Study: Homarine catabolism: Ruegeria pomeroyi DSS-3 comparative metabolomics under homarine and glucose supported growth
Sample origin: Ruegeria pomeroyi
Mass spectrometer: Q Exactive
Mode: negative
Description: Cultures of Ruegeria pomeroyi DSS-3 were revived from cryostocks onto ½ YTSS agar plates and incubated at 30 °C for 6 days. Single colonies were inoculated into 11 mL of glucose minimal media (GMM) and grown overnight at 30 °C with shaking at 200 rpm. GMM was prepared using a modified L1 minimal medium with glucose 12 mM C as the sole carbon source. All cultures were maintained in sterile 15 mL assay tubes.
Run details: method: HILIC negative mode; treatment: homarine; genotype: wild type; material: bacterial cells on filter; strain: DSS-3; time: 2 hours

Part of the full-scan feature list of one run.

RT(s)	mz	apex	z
926	80.0106	6.4e4	-
926	174.9461	3.5e4	-
927	216.0884	8.9e4	-
927	161.0825	5.2e4	-
927	135.0302	4.5e4	-
927	196.0621	4.0e4	-
927	128.0091	3.7e4	-
928	136.9485	4.7e4	-
928	98.9655	4.7e4	-
928	226.8247	3.5e4	-
930	96.9762	1.8e5	-
930	72.9918	3.9e4	-
930	126.0297	3.5e4	-
931	61.0265	3.9e4	-
932	122.0348	2.7e5	-
932	61.0006	2.6e5	-
932	186.0778	1.6e5	-
932	107.0239	1.6e5	-
932	93.0082	1.4e5	-
932	149.0459	1.3e5	-
932	108.0191	1.3e5	-
932	160.0507	1.2e5	-
932	161.0459	1.2e5	-
932	198.0778	1.1e5	-
932	90.0085	1.1e5	-
932	146.0350	9.0e4	-
932	187.0619	8.6e4	-
932	166.0613	8.2e4	-
932	210.0780	6.5e4	-
932	201.0776	6.1e4	-
932	123.0188	6.1e4	-
932	89.0132	5.7e4	-
932	188.9537	4.6e4	-
932	230.1045	4.6e4	-
932	200.0936	4.5e4	-
932	129.0546	4.1e4	-
932	225.0891	4.1e4	-
932	178.0615	3.7e4	-
932	82.9597	3.6e4	-
933	66.0085	2.0e5	-
935	61.0358	9.2e4	-
937	174.0665	3.6e4	-
937	192.9102	3.3e4	-
938	89.0232	5.7e4	-
938	143.0704	3.3e4	-
939	82.0479	3.6e4	-
940	144.9745	4.5e4	-
940	228.9317	3.4e4	-
940	134.9806	3.2e4	-
942	214.9333	3.7e4	-
944	193.0724	3.6e4	-
945	95.9789	2.6e5	-
945	166.0535	1.3e5	-
945	61.0169	9.3e4	-
945	78.9656	4.3e4	-
947	71.0126	3.4e4	-
948	61.0145	5.5e4	-
948	123.9009	4.4e4	-
952	226.8212	3.9e4	-
955	195.9053	5.4e4	-
955	114.9329	4.8e4	-
955	72.9918	3.5e4	-
956	272.8833	5.2e4	-
956	61.0269	3.8e4	-
956	118.9258	3.6e4	-
957	117.9275	9.9e4	-
957	157.0113	3.2e4	-
958	122.0348	2.0e5	-
958	80.9156	3.2e4	-
959	174.0665	4.1e4	-
960	182.9634	6.1e4	-
960	68.9945	4.9e4	-
960	156.9389	3.7e4	-
960	119.0604	3.6e4	-
960	129.0546	3.4e4	-
961	280.9054	5.7e4	-
961	185.0824	4.9e4	-
961	188.0571	3.6e4	-
962	143.9147	1.4e5	-
962	99.9246	1.3e5	-
963	98.0348	5.9e4	-
963	135.0302	4.9e4	-
963	179.0568	4.8e4	-
963	225.0890	4.7e4	-
963	76.9868	4.3e4	-
963	238.9484	4.2e4	-
963	104.0242	3.5e4	-
963	174.0778	3.2e4	-
964	148.0507	3.0e5	-
964	124.0505	1.9e5	-
964	121.0396	1.3e5	-
964	138.0663	1.2e5	-
964	149.0459	1.1e5	-
964	90.0085	7.7e4	-
964	140.0456	6.6e4	-
964	150.0299	5.5e4	-
964	184.0621	4.4e4	-
964	228.0887	3.9e4	-
964	203.0935	3.6e4	-
964	67.0289	6.7e4	-
964	105.9347	6.5e4	-
964	94.0035	6.2e4	-
964	72.9919	6.0e4	-
964	161.0824	5.6e4	-
964	191.0568	5.5e4	-
964	100.0028	5.4e4	-
964	156.0559	4.5e4	-
964	135.0666	4.5e4	-
964	120.0192	4.0e4	-
964	112.0392	3.8e4	-
964	61.0066	3.7e4	-
965	216.0886	6.0e4	-
965	143.0703	3.4e4	-
966	110.0236	3.4e4	-
966	146.0543	3.4e4	-
967	101.0596	1.3e5	-
967	204.9127	5.0e4	-
967	183.0668	3.8e4	-
967	128.0091	3.6e4	-
969	95.9789	2.5e5	-
969	61.0256	5.3e4	-
970	246.9298	7.3e4	-
970	192.9102	3.9e4	-
971	140.9646	1.5e5	-
973	61.0033	8.4e4	-
975	80.9156	3.6e4	-
976	102.9875	3.2e4	-
977	165.0185	1.1e5	-
978	221.1543	3.3e4	-
979	209.0087	1.8e5	-
979	214.0804	9.5e4	-
980	61.0167	6.9e4	-
980	262.9073	3.1e4	-
981	103.0388	4.0e4	-
983	191.0568	4.4e4	-
983	156.0558	3.7e4	-
983	177.0410	3.4e4	-
983	120.0192	4.9e4	-
983	144.9745	4.9e4	-
983	61.0149	4.2e4	-
984	225.0889	4.9e4	-
984	188.0570	4.6e4	-
984	160.0619	4.6e4	-
985	108.0191	1.2e5	-
985	76.9868	5.2e4	-
985	227.2014	3.5e4	-
985	171.1018	3.2e4	-
986	66.0085	2.0e5	-
986	110.0428	6.7e4	-
986	216.0885	6.2e4	-
986	94.0034	6.1e4	-
986	178.0614	5.6e4	-
987	116.9584	3.9e4	-
987	61.0368	3.5e4	-
988	226.8195	4.0e4	-
988	115.0501	3.9e4	-
988	147.0302	3.1e4	-
989	157.0112	4.0e4	-
990	137.0458	3.1e4	-
991	89.0133	5.5e4	-
991	205.0725	5.0e4	-
991	110.0236	4.7e4	-
991	179.0567	4.2e4	-
991	119.0603	4.1e4	-
992	96.9684	2.9e5	-
992	122.0348	2.5e5	-
992	105.0446	2.4e5	-
992	131.0353	2.3e5	-
992	90.0085	1.2e5	-
992	93.0082	1.0e5	-
992	146.0714	9.4e4	-
992	67.0289	6.8e4	-
992	190.0728	6.2e4	-
992	228.0888	6.0e4	-
992	108.0385	5.5e4	-
992	210.0781	5.4e4	-
992	158.0463	5.4e4	-
992	201.0775	5.3e4	-
992	151.0616	4.6e4	-
992	162.0776	4.6e4	-
992	104.0242	4.4e4	-
992	135.0665	4.4e4	-
992	225.0890	3.9e4	-
992	174.0776	3.3e4	-
993	228.0697	3.2e4	-
994	61.0140	4.5e4	-
994	112.0392	4.4e4	-
994	115.0057	3.6e4	-
994	272.8834	3.1e4	-
998	100.9844	1.5e5	-
998	82.0479	3.9e4	-
1002	136.9485	5.2e4	-
1002	61.0259	5.1e4	-
1002	77.9683	3.3e4	-
1003	94.0034	4.8e4	-
1003	123.9009	3.8e4	-
1003	142.0400	3.5e4	-
1003	427.1239	3.3e4	-
1003	88.9868	3.2e4	-
1003	133.9841	3.2e4	-
